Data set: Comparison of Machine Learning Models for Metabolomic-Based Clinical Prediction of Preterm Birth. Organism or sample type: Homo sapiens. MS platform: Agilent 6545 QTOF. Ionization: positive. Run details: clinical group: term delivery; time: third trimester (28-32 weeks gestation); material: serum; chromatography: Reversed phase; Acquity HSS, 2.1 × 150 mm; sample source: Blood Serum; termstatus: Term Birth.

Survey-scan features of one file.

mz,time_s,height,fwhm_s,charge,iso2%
505.296,486,1.3e3,8,-,-
428.266,486,1.2e3,3,2,-
365.192,486,1.2e3,12,-,-
516.253,486,1.1e3,4,1,-
499.262,486,8.7e2,3,-,-
447.241,486,8.6e2,4,-,-
426.320,487,6.8e3,3,1,4
224.125,487,4.4e3,4,2,-
307.187,487,4.1e3,4,-,-
353.192,487,3.3e3,4,1,-
385.221,487,2.6e3,4,-,-
839.562,487,2.2e3,2,1,-
311.182,487,2.1e3,4,1,-
349.161,487,1.4e3,5,1,-
817.580,487,1.3e3,2,1,-
215.119,487,1.3e3,4,2,-
493.245,487,9.8e2,3,1,-
423.197,487,3.5e3,8,-,-
402.247,487,2.6e3,3,-,-
178.122,487,2.4e3,4,-,-
212.088,487,1.6e3,3,2,-
199.169,487,1.5e3,4,-,-
367.209,487,5.0e3,4,1,-
469.239,487,1.6e3,4,1,-
651.426,487,8.6e2,8,-,-
417.244,488,2.7e3,7,-,-
435.234,488,1.7e3,3,1,-
281.135,488,2.2e3,4,1,-
445.276,488,1.1e3,8,-,-
286.273,488,4.7e3,4,1,-
265.104,488,2.7e3,4,1,-
330.166,488,1.9e3,5,-,-
347.218,488,1.3e3,5,1,-
401.249,490,1.3e3,8,-,-
156.578,490,1.0e3,4,-,-
233.114,490,3.3e3,4,1,-
457.272,490,1.1e3,11,3,-
652.399,491,1.5e3,11,1,-
393.187,491,1.3e3,10,-,-
302.304,491,1.9e3,4,1,-
299.182,491,6.5e3,4,1,-
630.385,491,2.3e3,11,-,-
351.176,491,1.2e3,5,-,-
373.218,492,2.4e3,4,-,-
379.207,492,2.3e3,3,1,-
140.068,492,1.9e3,20,-,-
674.411,492,9.1e2,11,-,-
432.309,492,2.9e3,3,1,-
157.083,492,1.2e3,93,-,-
652.900,492,1.0e3,11,-,-
285.064,492,9.3e2,4,-,-
450.320,492,3.9e3,3,1,-
414.298,492,3.4e3,4,1,-
347.265,492,1.4e3,3,-,-
630.887,492,1.4e3,10,-,-
265.148,493,1.6e3,4,2,-
353.156,493,1.1e3,4,-,-
627.908,493,9.1e2,10,2,-
439.192,493,2.3e3,4,1,-
421.182,493,1.1e3,4,-,-
605.894,493,1.0e3,11,2,-
563.374,493,8.8e2,7,-,-
263.161,493,5.3e3,6,1,-
608.372,493,3.0e3,10,2,-
357.223,493,8.8e2,7,-,-
564.346,494,4.2e3,11,-,-
240.120,494,2.5e3,5,1,-
255.098,494,2.3e3,3,-,-
96.960,494,1.3e3,86,-,-
583.881,494,1.2e3,10,-,-
586.359,494,3.8e3,10,2,-
233.151,494,1.7e3,6,-,-
248.161,495,1.1e3,4,-,-
343.207,495,2.9e3,4,1,-
213.148,495,2.8e3,3,1,-
155.570,495,2.4e3,4,2,-
309.130,495,1.7e3,4,1,-
305.171,495,1.1e3,15,-,-
253.140,495,4.4e3,4,1,-
275.122,495,3.2e3,4,1,-
269.106,495,9.7e2,4,-,-
455.223,495,9.2e2,5,-,-
425.134,496,2.6e3,3,1,-
404.205,496,3.1e3,4,-,-
387.178,496,4.2e3,4,1,-
418.252,496,1.6e3,15,2,-
542.333,497,4.5e3,11,-,-
564.848,497,2.2e3,12,2,-
561.868,497,1.4e3,10,2,-
405.187,497,2.9e3,6,-,-
207.135,497,2.4e3,5,1,-
189.090,497,1.2e3,4,-,-
360.184,497,1.1e3,8,-,-
531.342,497,8.8e2,12,2,-
329.193,497,8.6e2,4,-,-
725.462,498,1.3e3,13,-,-
440.265,498,1.2e3,14,-,-
262.177,498,1.1e3,4,-,-
359.181,498,5.8e3,8,-,-
335.182,498,4.7e3,5,1,-
191.598,498,2.4e3,4,2,-
539.855,498,1.4e3,11,-,-
349.161,498,1.2e3,5,-,-
439.228,498,1.1e3,4,1,-
347.180,498,2.5e3,4,1,-
542.835,498,2.4e3,11,2,-
171.085,498,1.9e3,4,-,-
327.155,498,1.2e3,3,-,-
341.169,499,2.4e3,4,1,-
520.320,499,4.7e3,11,2,-
681.436,499,2.8e3,15,1,-
396.239,499,2.0e3,14,2,-
374.226,499,2.0e3,13,-,-
517.842,499,1.3e3,11,1,-
379.171,500,1.4e3,6,-,-
495.829,500,1.3e3,11,-,-
341.191,500,9.8e2,4,-,-
105.561,500,8.7e2,3,-,-
280.188,500,1.6e3,4,-,-
126.074,500,1.1e3,4,-,-
487.316,500,1.1e3,9,2,-
198.185,501,5.7e3,4,1,-
393.187,501,5.2e3,4,1,-
498.307,501,4.7e3,10,-,-
473.816,501,1.3e3,10,-,-
509.329,501,8.9e2,12,2,-
307.114,501,1.2e3,3,1,-
142.976,501,1.2e3,118,-,-
251.088,501,1.2e3,4,-,-
316.283,501,1.2e3,4,-,-
638.414,502,1.3e3,13,-,-
235.130,502,8.6e2,4,-,-
498.809,502,2.4e3,11,-,-
254.120,502,2.3e3,4,1,-
255.156,503,3.0e3,3,-,-
309.166,503,1.2e3,13,-,-
263.161,503,5.9e3,4,-,-
637.410,503,5.0e3,14,-,-
311.145,503,4.6e3,7,1,-
476.294,503,4.1e3,11,-,-
204.090,503,2.4e3,3,2,-
351.215,503,2.3e3,3,1,-
386.252,503,1.7e3,3,1,-
279.192,503,1.4e3,6,-,-
407.202,503,2.5e3,11,1,-
208.064,503,9.4e2,4,-,-
527.310,503,9.3e2,12,2,-
571.336,503,9.0e2,12,-,-
549.323,503,8.7e2,16,-,-
251.162,504,1.4e3,5,-,-
333.166,504,3.9e3,4,1,-
476.796,504,2.1e3,11,2,-
588.429,504,1.4e3,10,-,-
632.455,504,8.6e2,11,-,-
506.303,504,9.7e2,10,-,-
451.803,505,8.6e2,11,-,-
172.052,505,9.4e2,4,-,-
269.171,505,3.5e3,4,1,-
454.281,505,3.4e3,11,1,-
467.166,505,3.2e3,4,1,-
307.048,505,3.0e3,4,1,-
242.070,505,1.4e3,3,2,-
121.028,505,1.1e3,4,-,-
137.522,506,1.9e3,3,-,-
93.989,506,1.4e3,3,-,-
324.037,506,8.7e2,4,-,-
299.182,506,5.8e3,4,1,-
544.403,506,1.7e3,11,-,-
114.502,506,1.2e3,4,-,-
275.161,506,1.7e3,16,-,-
454.782,506,1.5e3,11,-,-
251.127,507,5.2e3,4,1,-
152.564,507,1.1e3,4,-,-
209.117,507,3.1e3,4,1,-
174.560,507,1.7e3,4,2,-
345.166,507,1.2e3,9,-,-
455.223,507,1.0e3,7,-,-
313.101,507,1.0e3,4,-,-
432.769,507,1.1e3,10,2,-
349.161,508,9.8e2,5,-,-
272.293,508,1.6e3,4,1,-
417.246,508,1.0e3,6,-,-
500.377,508,1.8e3,12,1,-
228.101,509,1.1e3,5,2,-
461.943,509,9.9e2,10,-,-
432.268,509,2.2e3,11,-,-
476.618,509,1.0e3,11,3,-
411.197,510,1.5e3,6,1,-
319.150,511,3.3e3,4,1,-
659.406,511,1.5e3,11,-,-
195.101,511,1.6e3,4,-,-
237.111,511,1.3e3,4,-,-
462.310,511,3.0e3,10,-,-
277.104,511,1.9e3,4,-,-
410.254,511,1.4e3,11,-,-
332.314,511,9.6e2,4,-,-
153.127,512,1.3e3,4,-,-
171.138,512,1.3e3,4,-,-
253.119,512,1.6e3,4,-,-
462.277,512,1.2e3,12,-,-
